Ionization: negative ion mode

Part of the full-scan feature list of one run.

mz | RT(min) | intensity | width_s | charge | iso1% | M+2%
246.940 | 0.32 | 3.2e1 | 17 | - | - | -
250.947 | 0.37 | 3.8e1 | 21 | - | - | -
246.938 | 0.48 | 3.4e1 | 9 | - | - | -
305.792 | 0.48 | 2.9e1 | 12 | - | - | -
304.792 | 0.51 | 3.0e1 | 10 | - | - | -
302.794 | 0.54 | 2.7e1 | 16 | - | - | -
248.943 | 0.59 | 3.8e1 | 9 | - | - | -
156.897 | 0.65 | 5.1e1 | 31 | - | - | -
532.880 | 0.73 | 1.1e3 | 5 | 1 | 38 | 39
548.858 | 0.73 | 1.0e3 | 5 | 1 | 25 | 24
402.920 | 0.73 | 9.6e2 | 5 | 1 | 42 | 44
516.903 | 0.73 | 6.7e2 | 4 | 1 | 53 | -
662.840 | 0.73 | 6.5e2 | 4 | 1 | 37 | 39
678.816 | 0.73 | 6.1e2 | 5 | - | - | -
792.797 | 0.73 | 6.0e2 | 5 | - | - | -
808.779 | 0.73 | 4.1e2 | 4 | 1 | 34 | -
776.824 | 0.73 | 4.0e2 | 5 | - | - | -
646.863 | 0.73 | 3.7e2 | 5 | - | - | -
922.762 | 0.73 | 3.6e2 | 5 | - | - | -
1052.719 | 0.73 | 2.9e2 | 5 | 1 | 48 | 52
794.801 | 0.73 | 2.8e2 | 4 | - | - | -
1036.742 | 0.73 | 2.8e2 | 4 | 1 | 67 | -
500.926 | 0.73 | 2.7e2 | 4 | - | - | -
694.794 | 0.73 | 2.4e2 | 5 | - | - | -
908.780 | 0.73 | 2.1e2 | 4 | - | - | -
1168.704 | 0.73 | 1.9e2 | 4 | - | - | -
907.785 | 0.73 | 1.9e2 | 5 | - | - | -
388.943 | 0.73 | 1.8e2 | 4 | - | - | -
924.764 | 0.73 | 1.8e2 | 5 | - | - | -
387.947 | 0.73 | 1.7e2 | 4 | - | - | -
890.804 | 0.73 | 1.6e2 | 5 | - | - | -
519.902 | 0.73 | 1.6e2 | 4 | - | - | -
824.756 | 0.73 | 1.6e2 | 5 | - | - | -
1167.701 | 0.73 | 1.6e2 | 5 | - | - | -
680.819 | 0.73 | 1.5e2 | 4 | - | - | -
520.894 | 0.73 | 1.4e2 | 5 | - | - | -
650.844 | 0.73 | 1.4e2 | 4 | - | - | -
1068.699 | 0.73 | 1.3e2 | 4 | - | - | -
1426.630 | 0.73 | 1.1e2 | 4 | - | - | -
1184.681 | 0.73 | 1.0e2 | 5 | - | - | -
